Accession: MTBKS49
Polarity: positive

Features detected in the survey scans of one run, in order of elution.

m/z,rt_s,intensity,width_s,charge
119.017,83,5.1e1,8,-
456.995,83,7.2e1,11,-
384.977,83,5.2e1,5,-
382.976,83,4.8e1,7,-
473.010,83,4.8e1,6,-
454.998,84,1.7e2,4,-
687.996,84,1.0e2,3,-
629.999,84,5.6e1,6,-
489.019,84,4.8e1,4,-
454.994,84,1.6e2,15,-
104.053,84,5.8e1,8,-
133.033,85,1.6e2,8,-
487.024,85,1.1e2,9,-
330.117,85,4.2e1,11,-
556.041,86,5.1e1,6,-
356.076,86,3.9e1,7,-
162.023,86,8.4e1,10,-
233.058,87,1.5e2,10,1
308.606,87,8.4e1,5,-
308.514,87,7.9e1,5,-
296.956,87,5.7e1,12,-
201.960,87,5.2e1,10,-
291.068,87,3.8e1,6,-
294.960,87,1.3e2,11,-
626.002,87,5.8e1,5,-
801.050,88,7.3e1,6,-
292.974,88,6.2e1,8,-
628.004,88,5.6e1,10,-
290.086,88,4.3e1,5,-
356.084,88,3.8e1,12,-
1238.117,88,3.7e1,7,-
204.964,88,5.5e1,9,-
168.060,88,3.8e1,5,-
487.015,89,1.2e2,6,-
746.139,89,6.9e1,4,-
489.010,89,6.6e1,7,-
734.047,89,5.0e1,3,-
133.060,89,4.8e1,6,-
416.003,89,4.6e1,3,-
665.174,89,1.1e2,8,-
435.980,89,4.6e1,5,-
542.070,89,4.5e1,7,-
473.003,89,3.7e1,5,-
664.118,90,1.4e2,8,-
568.864,90,7.7e1,7,-
123.055,90,6.4e1,6,-
524.058,90,5.5e1,7,-
564.882,90,7.2e1,3,-
487.997,90,4.1e1,7,-
433.978,91,1.2e2,7,1
230.988,91,8.2e1,4,-
450.949,91,4.7e1,4,-
188.982,91,3.7e1,12,-
139.002,91,1.9e2,8,-
157.013,91,8.8e1,11,-
422.969,91,6.5e1,10,-
147.030,91,6.1e1,7,-
175.023,91,6.0e1,7,-
590.989,91,5.5e1,5,-
718.034,91,5.2e1,7,-
813.891,91,4.5e1,5,-
424.974,92,6.1e1,3,-
111.009,92,5.8e1,10,-
215.015,92,5.4e1,4,-
652.051,92,5.0e1,7,-
364.964,92,4.4e1,5,-
589.981,92,4.4e1,7,-
358.936,92,4.2e1,9,-
733.056,92,3.9e1,3,-
445.987,92,1.2e2,8,-
692.004,92,7.8e1,8,-
426.981,92,5.1e1,8,-
678.999,92,5.1e1,4,1
590.978,92,4.6e1,8,-
253.962,92,4.3e1,4,-
360.943,92,3.9e1,6,-
734.033,93,1.3e2,7,1
445.992,93,1.3e2,8,-
700.022,93,6.6e1,13,-
490.979,93,5.1e1,6,-
654.042,93,5.1e1,8,-
364.970,93,4.5e1,7,-
464.965,93,7.9e1,4,-
466.967,93,7.1e1,6,-
570.117,93,6.4e1,4,-
1054.922,93,6.3e1,9,-
1055.905,93,6.3e1,7,-
603.033,93,4.5e1,10,1
117.036,93,4.4e1,6,-
948.066,93,3.7e1,4,-
128.053,94,1.4e2,6,-
465.970,94,1.2e2,5,-
380.080,94,7.9e1,6,-
478.007,94,7.4e1,7,-
469.981,94,7.3e1,5,-
453.021,94,6.5e1,3,-
1060.908,94,6.2e1,4,-
923.030,94,6.0e1,4,-
1057.893,94,5.5e1,5,-
147.070,94,5.1e1,6,-
413.014,94,5.1e1,3,-
129.060,94,4.4e1,2,-
584.134,94,4.4e1,5,-
189.043,94,3.6e1,6,-
691.012,94,1.3e2,5,-
1424.002,94,1.1e2,6,1
460.027,94,9.5e1,10,-
340.090,94,9.2e1,6,-
1058.917,94,8.7e1,6,-
637.030,94,7.7e1,6,-
924.029,94,6.4e1,6,1
449.001,94,6.0e1,3,-
444.995,94,4.6e1,2,-
710.995,94,4.6e1,7,-
592.489,94,4.4e1,5,-
447.995,94,4.2e1,4,-
920.034,94,4.2e1,5,-
517.106,94,3.7e1,4,-
715.187,94,3.7e1,4,-
325.078,95,1.6e2,6,-
875.111,95,1.1e2,5,-
855.068,95,8.9e1,6,-
276.001,95,8.6e1,6,-
1056.918,95,7.6e1,7,-
768.973,95,7.1e1,6,-
1368.087,95,7.1e1,5,1
770.975,95,6.0e1,4,-
101.043,95,5.9e1,8,-
636.032,95,5.1e1,6,-
913.058,95,4.9e1,5,-
959.996,95,4.8e1,3,-
899.071,95,4.6e1,4,-
1365.076,95,4.3e1,5,1
147.933,95,4.2e1,6,-
199.048,95,4.0e1,6,-
127.041,95,4.0e1,11,-
1053.912,95,3.9e1,4,-
848.053,95,3.8e1,7,-
712.995,95,3.8e1,6,-
1288.125,95,3.7e1,3,-
849.073,95,3.6e1,4,-
129.035,95,1.4e2,5,-
467.969,95,1.2e2,6,-
397.053,95,9.6e1,5,-
706.019,95,9.3e1,8,-
276.004,95,9.0e1,5,-
447.002,95,8.5e1,7,-
656.033,95,8.3e1,8,-
708.008,95,6.9e1,8,-
114.039,95,6.1e1,6,-
718.022,95,6.1e1,4,-
609.054,95,6.1e1,6,-
1060.922,95,5.6e1,4,-
948.052,95,5.4e1,5,-
133.058,95,5.1e1,10,-
440.051,95,4.5e1,7,-
585.113,95,4.4e1,6,-
234.000,95,3.8e1,4,-
532.980,96,9.9e1,8,1
1056.903,96,7.0e1,5,1
498.976,96,5.8e1,9,-
1052.919,96,5.0e1,5,1
711.992,96,4.2e1,6,-
693.009,96,4.1e1,4,-
465.974,96,1.1e2,5,-
412.014,96,9.1e1,11,-
463.980,96,7.8e1,5,-
148.061,96,5.9e1,23,-
704.025,96,5.2e1,6,-
708.996,96,3.9e1,5,-
709.989,96,3.9e1,4,-
416.015,97,1.4e2,8,1
294.982,97,7.5e1,4,-
499.965,97,6.3e1,9,-
674.022,97,4.4e1,7,-
746.944,97,4.2e1,5,-
628.010,97,4.1e1,6,-
251.967,97,1.6e2,7,-
297.083,97,9.2e1,26,-
145.050,97,5.0e1,12,-
744.944,97,4.8e1,6,-
130.046,98,1.6e2,3,-
292.992,98,1.2e2,9,1
412.018,98,1.1e2,5,-
253.962,98,9.3e1,6,-
718.030,98,8.6e1,5,-
415.021,98,5.8e1,7,-
950.047,98,5.8e1,9,1
720.031,98,4.1e1,10,-
409.018,98,4.1e1,11,-
178.036,98,1.4e2,13,-
972.978,98,1.1e2,6,-
953.020,98,7.5e1,4,-
730.046,98,6.0e1,9,-
297.956,98,4.9e1,10,-
147.073,98,4.5e1,7,-
955.017,98,3.9e1,4,-
445.988,98,3.7e1,3,-
394.007,99,5.7e1,6,-
331.925,99,5.0e1,8,-
361.951,99,6.9e1,7,-
139.990,99,5.0e1,3,-
326.968,100,1.0e2,8,-
261.057,101,8.3e1,3,-
452.846,101,4.7e1,6,-
183.966,101,3.8e1,5,-
415.016,101,3.7e1,5,-
281.050,101,6.8e1,18,-
263.013,101,6.1e1,7,-
364.964,101,3.9e1,10,-
455.836,101,3.8e1,4,-
228.967,102,1.6e2,8,-
211.962,102,1.2e2,6,1
252.972,102,9.0e1,7,-
229.974,102,5.6e1,6,-
291.976,102,5.3e1,12,-
211.965,102,1.0e2,9,1
169.976,102,8.7e1,7,-
185.973,102,7.0e1,12,-
224.972,102,6.2e1,8,-
450.847,102,4.5e1,7,-
281.055,103,5.2e1,7,-
256.130,103,4.1e1,5,-
189.038,103,3.9e1,15,-
502.114,103,7.5e1,3,-
182.963,103,6.8e1,14,-
133.058,103,5.1e1,7,-
149.936,103,4.2e1,7,-
141.959,104,1.6e2,11,-
545.130,104,1.4e2,3,2
546.122,104,6.7e1,3,-
227.982,104,4.4e1,5,-
128.953,105,3.8e1,8,-
116.952,105,3.7e1,11,-
145.955,105,1.6e2,14,-
186.981,105,9.9e1,4,-
160.107,105,7.0e1,4,-
186.952,106,6.8e1,4,-
229.152,106,3.7e1,6,-
333.139,107,1.4e2,3,-
707.186,107,6.8e1,3,2
261.056,107,4.4e1,4,-
319.984,107,6.0e1,5,-
424.103,107,4.8e1,7,-
366.981,108,1.4e2,6,1
415.035,108,9.5e1,4,-
287.970,108,5.1e1,7,-
419.022,108,4.8e1,3,-
538.886,108,3.8e1,6,-
294.975,108,1.5e2,2,1
143.996,108,8.3e1,7,-
220.961,108,7.1e1,7,-
380.993,108,5.5e1,6,-
113.035,108,4.3e1,5,-
305.994,109,5.2e1,5,-
307.988,109,4.7e1,5,-
411.010,109,9.2e1,5,-
257.001,109,8.6e1,6,-
308.975,109,6.2e1,6,-
385.130,109,5.8e1,4,-
183.083,109,4.2e1,3,-
145.992,109,3.7e1,5,-
482.109,110,6.4e1,5,-
281.055,110,4.2e1,5,-
484.120,110,1.6e2,3,-
254.983,110,1.4e2,8,-
219.972,110,8.8e1,4,-
136.076,110,8.8e1,7,-
312.133,110,7.1e1,4,-
175.984,110,5.4e1,3,-
226.988,110,5.3e1,8,-
335.033,110,5.2e1,4,-
414.863,110,5.0e1,3,-
147.934,110,4.9e1,3,-
485.114,110,4.5e1,5,-
221.093,110,4.4e1,4,-
229.153,110,4.0e1,5,-
199.943,110,3.9e1,7,-
165.054,111,1.8e2,6,-
218.969,111,1.1e2,5,-
420.861,111,8.4e1,6,-
219.976,111,8.3e1,7,-
322.990,111,7.4e1,6,-
538.129,111,6.2e1,3,-
416.859,111,5.9e1,6,-
417.863,111,5.9e1,3,-
535.881,111,4.8e1,6,-
689.113,111,4.8e1,4,-
147.045,111,4.7e1,5,-
247.126,111,4.6e1,6,-
185.968,111,4.6e1,5,-
419.862,111,4.5e1,4,-
241.154,111,1.3e2,21,-
285.977,111,1.2e2,7,-
290.977,111,1.2e2,6,-
216.984,111,9.6e1,7,-
189.957,111,9.0e1,7,-
355.070,111,5.8e1,4,-
174.986,111,4.5e1,4,-
177.055,111,4.4e1,10,-
294.974,112,1.5e2,2,-
166.071,112,7.9e1,4,-
328.125,112,5.9e1,3,-
362.005,112,3.9e1,5,-
362.087,114,7.4e1,3,-
149.932,114,3.7e1,8,-
149.935,115,4.0e1,7,-
778.293,115,3.8e1,3,-
186.975,116,1.1e2,5,-
138.091,116,1.7e2,6,1
140.955,116,4.8e1,7,-
425.029,117,1.1e2,4,-
511.993,117,8.1e1,5,-
297.164,117,6.1e1,4,-
297.084,117,6.1e1,25,-
505.988,117,1.7e2,3,1
192.051,117,1.7e2,3,1
428.033,117,1.5e2,3,-
265.984,117,1.1e2,4,-
511.984,117,9.8e1,3,1
430.032,117,8.1e1,3,-
267.974,117,4.1e1,3,-
672.045,117,3.6e1,3,-
425.023,118,1.2e2,4,-
583.171,118,7.9e1,4,-
291.172,118,4.2e1,3,-
382.838,118,4.1e1,2,-
147.049,119,1.2e2,5,-
152.058,120,4.6e1,5,-
186.971,120,1.2e2,4,-
133.107,120,1.1e2,5,-
140.952,122,6.3e1,12,-
281.051,122,4.4e1,37,-
186.978,123,1.4e2,8,-
140.034,123,1.4e2,4,-
400.152,123,4.2e1,5,-
125.965,124,4.6e1,12,-
281.056,124,4.5e1,4,-
460.235,124,4.1e1,5,-
154.968,125,8.1e1,56,-
182.964,125,6.8e1,18,-
178.988,125,4.0e1,12,-
140.995,125,1.4e2,38,-
141.960,126,1.5e2,40,-
101.966,126,1.2e2,39,1
147.938,126,7.0e1,10,-
280.084,126,6.0e1,5,-
130.967,126,4.2e1,14,-
137.965,127,4.7e1,8,-
195.068,127,4.6e1,6,-
124.040,128,5.9e1,3,-
261.144,128,4.1e1,4,-
289.018,129,7.1e1,5,-
124.982,129,1.3e2,5,-
241.933,129,1.2e2,6,-
401.925,129,1.1e2,4,-
376.901,129,5.7e1,5,-
277.955,129,4.4e1,5,-
381.930,130,1.8e2,5,-
286.937,130,1.2e2,5,-
147.949,130,1.1e2,4,-
197.929,130,1.0e2,4,-
247.930,130,9.6e1,5,-
284.959,130,8.6e1,5,-
377.933,130,7.7e1,4,-
342.924,130,7.5e1,4,-
374.908,130,7.5e1,4,-
372.906,130,6.3e1,5,-
199.925,130,6.3e1,4,-
514.044,130,5.0e1,4,-
382.935,130,1.4e2,6,-
240.927,130,9.4e1,6,-
163.992,130,9.3e1,6,-
292.943,130,8.6e1,4,-
240.465,130,7.6e1,4,-
169.967,130,7.0e1,5,-
336.929,130,6.3e1,4,-
258.937,130,6.1e1,5,-
388.929,130,5.4e1,3,-
403.919,130,5.1e1,3,-
282.942,130,5.0e1,4,-
421.039,130,4.1e1,5,-
511.034,130,3.9e1,3,-
419.041,131,8.3e1,4,-
321.050,131,6.4e1,5,-
149.938,131,5.4e1,8,-
382.841,131,4.3e1,11,-
125.968,132,4.9e1,7,-
178.991,133,4.3e1,10,-
323.065,134,5.9e1,4,-
114.960,134,7.1e1,54,-
140.953,134,5.3e1,9,-
137.963,134,5.0e1,3,-
383.043,134,3.7e1,4,-
139.989,135,7.2e1,31,-
286.140,136,1.2e2,4,1
178.126,136,1.2e2,3,-
138.981,136,8.6e1,23,-
405.014,137,6.0e1,3,-
441.059,137,1.0e2,5,-
